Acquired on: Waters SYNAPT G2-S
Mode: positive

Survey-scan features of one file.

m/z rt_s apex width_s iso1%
645.345 449 4.3e3 11 -
694.344 449 3.9e3 11 -
302.207 449 3.7e3 5 -
457.727 449 3.4e3 6 -
440.706 449 3.4e3 6 -
592.306 449 3.0e3 10 -
441.701 449 2.6e3 4 -
587.304 450 8.2e3 6 -
576.292 450 8.1e3 6 -
470.296 450 7.9e3 7 -
188.071 450 7.4e3 5 -
914.452 450 5.6e3 5 -
275.139 450 4.6e3 4 -
332.218 450 4.4e3 7 -
205.097 450 4.3e3 14 -
644.345 450 4.0e3 10 -
645.335 450 3.8e3 9 -
386.240 450 3.7e3 4 -
609.294 450 3.6e3 10 -
173.129 450 3.3e3 13 -
430.258 450 3.2e3 8 -
324.191 451 8.2e3 7 -
764.362 451 7.6e3 8 -
665.318 451 7.0e3 14 41
482.260 451 5.2e3 15 -
690.336 451 4.6e3 10 -
395.226 451 4.5e3 7 -
878.414 451 4.5e3 10 -
538.267 451 4.2e3 19 -
483.245 451 3.7e3 15 -
600.311 451 3.7e3 19 -
596.300 451 3.3e3 14 -
541.276 451 3.1e3 14 -
601.312 451 3.1e3 6 -
695.325 451 2.7e3 8 -
761.382 451 2.7e3 6 -
597.289 452 8.8e3 7 45
575.299 452 7.1e3 14 -
406.161 452 4.7e3 7 -
641.316 452 4.6e3 8 -
646.331 452 4.6e3 9 -
667.325 452 2.9e3 17 -
419.191 454 9.2e3 11 -
493.273 454 7.1e3 7 -
445.264 454 7.0e3 17 -
364.221 454 6.3e3 4 -
795.405 454 6.3e3 5 -
646.318 454 5.5e3 13 -
551.297 454 5.5e3 6 -
724.350 454 5.5e3 8 -
396.210 454 5.5e3 6 -
498.303 454 5.1e3 7 -
406.737 454 4.8e3 4 -
183.149 454 4.5e3 13 -
249.110 454 4.4e3 7 -
559.306 454 4.4e3 9 -
571.278 454 4.3e3 6 -
637.305 454 4.2e3 8 -
567.292 454 4.0e3 5 -
551.562 454 3.7e3 4 -
590.299 455 7.8e3 20 -
569.071 455 6.8e3 4 86
331.138 455 5.9e3 6 -
604.296 455 5.6e3 21 -
509.256 455 4.3e3 4 -
496.261 455 4.0e3 14 -
543.941 455 3.8e3 4 150
397.209 455 3.3e3 5 -
471.239 455 3.1e3 7 -
477.240 455 3.1e3 10 -
703.353 455 3.1e3 15 -
394.197 456 9.1e3 4 -
447.235 456 8.7e3 8 31
486.255 456 7.5e3 5 -
578.974 456 6.6e3 4 122
625.799 456 5.7e3 5 -
1103.573 456 5.6e3 4 -
510.266 456 5.6e3 6 -
536.235 456 4.6e3 7 -
721.391 456 4.1e3 5 -
706.848 456 3.9e3 4 88
566.273 456 3.8e3 16 -
709.329 456 3.8e3 15 -
613.357 456 3.7e3 7 -
348.155 456 3.5e3 7 -
436.224 456 3.0e3 8 -
197.128 456 2.0e3 5 -
525.287 457 9.3e3 5 -
427.291 457 9.2e3 5 -
444.177 457 7.8e3 4 -
566.281 457 7.0e3 19 -
633.303 457 6.8e3 6 -
406.198 457 6.7e3 7 -
701.343 457 6.2e3 9 66
384.151 457 6.1e3 9 -
433.207 457 5.8e3 15 -
855.423 457 5.7e3 5 -
378.141 457 5.6e3 5 -
182.081 457 5.6e3 5 -
877.408 457 5.4e3 7 -
576.283 457 4.7e3 20 -
485.239 457 4.3e3 5 -
708.333 457 4.2e3 9 -
534.273 457 3.6e3 9 -
577.284 457 3.5e3 5 -
790.381 457 3.4e3 8 -
707.344 457 3.4e3 13 -
648.318 457 3.1e3 6 -
556.266 457 2.9e3 11 -
612.293 457 2.8e3 9 -
183.113 457 2.7e3 6 -
647.334 457 2.3e3 7 -
804.389 457 1.9e3 10 -
610.087 458 8.8e3 5 -
489.256 458 8.8e3 9 -
609.836 458 7.4e3 5 -
733.385 458 7.2e3 5 -
478.250 458 6.7e3 11 -
513.256 458 5.1e3 11 -
366.235 458 5.0e3 5 -
806.405 458 5.0e3 4 -
800.417 458 4.9e3 5 -
492.256 458 4.8e3 5 -
643.295 458 4.6e3 7 -
456.281 458 4.3e3 21 -
606.307 458 4.1e3 5 -
395.216 458 3.9e3 6 -
506.296 458 3.7e3 9 -
555.277 458 2.8e3 6 -
344.254 458 2.8e3 4 -
767.351 458 2.1e3 7 -
659.340 458 1.9e3 15 -
657.346 459 7.7e3 6 -
375.201 459 6.0e3 5 -
580.283 459 5.6e3 9 -
450.235 459 5.5e3 7 -
537.264 459 3.6e3 14 -
468.250 459 3.6e3 4 -
676.330 459 3.2e3 4 -
443.271 459 3.1e3 6 -
792.349 459 2.5e3 10 -
740.345 459 2.2e3 7 -
788.343 460 8.3e3 5 58
461.263 460 7.6e3 11 -
498.808 460 7.5e3 4 -
777.353 460 7.2e3 5 61
649.319 460 6.3e3 5 -
542.275 460 5.2e3 13 -
690.355 460 5.1e3 9 -
565.263 460 4.9e3 17 -
607.308 460 4.5e3 15 -
549.269 460 3.4e3 11 -
697.327 460 3.1e3 7 -
585.299 460 3.1e3 9 -
631.320 460 2.7e3 7 -
551.289 460 2.6e3 10 -
413.258 460 2.6e3 6 -
432.243 460 2.6e3 8 -
688.349 460 2.5e3 8 -
439.159 461 9.2e3 4 -
233.126 461 6.3e3 4 -
579.278 461 5.9e3 13 -
514.251 461 5.6e3 7 -
1055.429 461 5.3e3 4 88
686.340 461 5.1e3 14 -
636.297 461 5.0e3 7 -
864.430 461 4.2e3 5 -
962.472 461 3.5e3 5 -
706.335 461 3.4e3 12 -
688.375 461 3.3e3 8 -
463.219 461 3.0e3 7 -
502.228 461 2.8e3 11 -
401.218 461 2.6e3 5 -
714.318 461 2.5e3 10 -
704.350 461 2.3e3 17 -
575.130 462 9.0e3 4 -
469.227 462 8.4e3 6 -
536.248 462 7.6e3 6 -
662.836 462 5.6e3 4 -
478.264 462 5.5e3 7 -
678.307 462 5.1e3 6 -
810.353 462 4.9e3 7 -
462.266 462 4.2e3 4 -
646.317 462 3.9e3 5 -
541.772 462 3.8e3 4 -
638.302 462 3.5e3 4 -
534.260 462 3.3e3 15 -
599.248 462 3.1e3 9 -
645.313 462 2.9e3 8 -
614.287 462 2.4e3 10 -
720.332 463 8.8e3 5 75
439.291 463 8.2e3 7 29
605.292 463 6.6e3 6 -
731.824 463 6.1e3 5 -
734.369 463 5.5e3 9 -
723.330 463 5.4e3 20 39
552.268 463 5.1e3 4 -
634.336 463 4.1e3 7 -
515.213 463 3.9e3 5 -
755.364 463 3.8e3 15 -
505.266 463 3.8e3 10 -
485.201 463 3.7e3 7 -
606.284 463 3.6e3 9 -
907.425 463 3.3e3 14 -
511.238 463 3.2e3 8 -
281.111 463 3.1e3 5 -
627.276 463 3.1e3 8 -
722.348 463 3.0e3 11 -
641.308 463 1.7e3 8 -
481.231 464 7.6e3 11 -
693.344 464 6.9e3 5 -
118.086 464 6.0e3 7 -
459.221 464 3.4e3 7 -
443.237 464 2.7e3 8 -
677.314 464 2.7e3 9 -
731.003 465 9.0e3 5 195
613.341 465 8.5e3 7 -
671.358 465 7.3e3 6 -
1146.970 465 7.3e3 5 126
495.246 465 7.1e3 13 -
637.287 465 6.8e3 9 -
473.201 465 5.3e3 19 -
487.217 465 5.0e3 13 -
738.664 465 5.0e3 5 68
565.326 465 5.0e3 5 -
546.303 465 4.4e3 13 -
822.391 465 3.6e3 8 -
494.239 465 3.5e3 11 -
665.328 465 3.2e3 9 -
623.316 465 2.8e3 11 -
594.313 465 2.8e3 13 -
496.243 465 2.7e3 6 -
723.366 465 2.6e3 9 -
175.119 465 1.9e3 33 -
890.350 466 6.9e3 5 83
536.269 466 5.4e3 5 -
692.345 466 3.7e3 16 -
511.185 466 3.6e3 6 -
596.269 466 2.9e3 8 -
587.247 466 2.6e3 5 -
968.949 466 2.2e3 6 119
286.139 466 2.0e3 8 -
148.061 466 1.5e3 6 -
487.257 466 1.4e3 11 -
459.280 468 5.0e3 13 -
423.257 468 4.7e3 8 -
490.264 468 4.4e3 7 -
532.273 468 3.6e3 14 -
633.311 468 3.4e3 11 -
577.293 468 3.2e3 8 -
772.407 468 2.6e3 9 -
519.185 468 2.4e3 5 -
708.348 468 2.1e3 15 -
717.368 468 1.8e3 10 -
575.280 469 9.3e3 7 -
775.397 469 9.2e3 4 -
657.365 469 8.7e3 4 27
599.301 469 8.1e3 7 -
819.387 469 6.6e3 7 -
826.887 469 6.1e3 6 115
837.877 469 6.1e3 3 116
749.348 469 4.8e3 11 -
490.256 469 4.4e3 12 -
340.178 469 4.4e3 7 -
615.312 469 3.9e3 6 -
401.275 469 3.2e3 10 -
841.370 469 3.0e3 5 -
568.285 469 3.0e3 9 -
467.191 469 2.5e3 6 -
727.347 469 2.3e3 6 -
598.311 469 2.2e3 9 -
718.347 469 1.9e3 8 -
498.326 469 1.9e3 5 -
691.320 469 1.9e3 8 -
130.060 469 1.4e3 11 -
380.156 470 6.9e3 8 -
608.286 470 5.8e3 5 -
580.273 470 4.9e3 12 -
552.279 470 4.9e3 8 -
586.297 470 4.6e3 4 -
512.319 470 4.6e3 5 -
561.267 470 4.0e3 9 -
524.244 470 3.6e3 12 -
585.278 470 3.3e3 16 -
484.133 470 3.2e3 4 -
512.208 470 2.8e3 8 -
751.364 470 2.6e3 10 -
183.113 470 2.4e3 6 -
597.288 470 2.3e3 9 -
774.383 470 2.3e3 9 -
729.342 470 2.0e3 11 -
667.314 470 1.9e3 13 -
687.320 470 1.3e3 5 -
333.121 471 6.3e3 4 -
754.386 471 4.5e3 4 -
452.222 471 3.4e3 4 -
588.314 471 3.1e3 8 -
693.332 471 2.3e3 12 -
777.372 471 2.2e3 9 -
1031.369 471 2.1e3 4 -
150.058 471 2.1e3 8 -
607.261 471 2.0e3 7 -
836.403 471 1.9e3 7 -
728.371 471 1.7e3 12 -
540.260 471 1.7e3 13 -
826.378 471 1.2e3 8 -
418.136 472 4.1e3 8 -
863.459 472 4.0e3 4 -
504.245 472 3.7e3 9 -
441.306 472 3.6e3 12 -
509.229 472 3.2e3 6 -
478.227 472 2.3e3 12 -
762.374 472 2.2e3 13 -
645.295 472 2.2e3 7 -
560.328 472 1.9e3 7 -
412.127 472 1.9e3 4 -
644.293 472 1.7e3 11 -
413.249 472 1.6e3 6 -
743.330 472 1.5e3 9 -
740.350 472 1.4e3 7 -
550.285 473 8.6e3 5 -
592.330 473 8.2e3 7 -
701.392 473 6.9e3 6 -
549.266 473 5.1e3 11 -
433.222 473 4.4e3 7 -
527.256 473 3.8e3 11 -
570.251 473 2.7e3 5 -
695.325 473 2.5e3 8 66
572.277 473 2.3e3 9 -
469.205 473 2.2e3 7 -
887.434 473 2.2e3 7 -
717.345 473 1.9e3 9 -
591.309 473 1.9e3 11 -
658.308 473 1.7e3 12 -
485.244 473 1.5e3 5 -
847.402 473 1.5e3 7 -
439.255 474 6.7e3 5 -
548.270 474 6.1e3 4 -
869.412 474 5.6e3 4 -
470.722 474 4.6e3 4 75
483.219 474 3.5e3 6 -
685.316 474 2.9e3 14 -
301.075 474 2.7e3 26 -
265.154 474 2.6e3 6 -
941.438 474 2.6e3 8 -
239.089 474 2.3e3 5 -
652.319 474 1.7e3 5 -
564.206 475 8.8e3 7 33
235.108 475 8.7e3 6 -
610.284 475 8.6e3 3 40
515.247 475 7.4e3 5 42
588.302 475 4.7e3 5 59
421.206 475 3.6e3 12 -
415.233 475 3.2e3 6 -
563.281 475 3.0e3 19 -
442.198 475 2.2e3 4 -
573.062 475 2.0e3 4 -
668.404 475 1.9e3 5 -
501.555 475 1.8e3 5 -
668.570 475 1.8e3 6 -
604.285 475 1.8e3 6 -
806.400 475 1.7e3 7 -
732.353 475 1.2e3 7 -
745.418 476 6.2e3 4 29
384.204 476 5.8e3 4 -
573.205 476 3.5e3 7 -
514.225 476 3.4e3 6 -
596.275 476 3.2e3 5 -
273.166 476 2.9e3 5 -
624.267 476 2.5e3 5 -
501.806 476 2.4e3 5 -
737.345 476 2.4e3 14 -
734.341 476 2.1e3 11 -
331.172 476 1.9e3 5 -
540.291 476 1.8e3 4 -
604.788 477 7.8e3 4 80
507.242 477 6.1e3 6 -
577.296 477 5.3e3 7 -
537.151 477 3.2e3 4 -
497.160 477 2.6e3 6 -
130.065 477 2.0e3 7 -
666.318 477 1.9e3 8 -
908.422 477 1.6e3 6 -
840.382 477 1.4e3 8 -
573.494 477 1.3e3 4 -
140.069 477 1.1e3 7 -
676.295 478 7.6e3 5 -
789.443 478 6.3e3 4 -
406.217 478 6.2e3 4 -
435.164 478 4.3e3 5 -
118.086 478 3.6e3 7 -
601.279 478 3.3e3 5 -
583.249 478 2.3e3 9 -
654.311 478 1.9e3 8 -
636.318 478 1.9e3 8 -
777.810 479 8.4e3 5 -
648.843 479 8.2e3 6 -
462.163 479 8.0e3 6 -
522.252 479 7.6e3 6 -
778.409 479 6.0e3 7 -
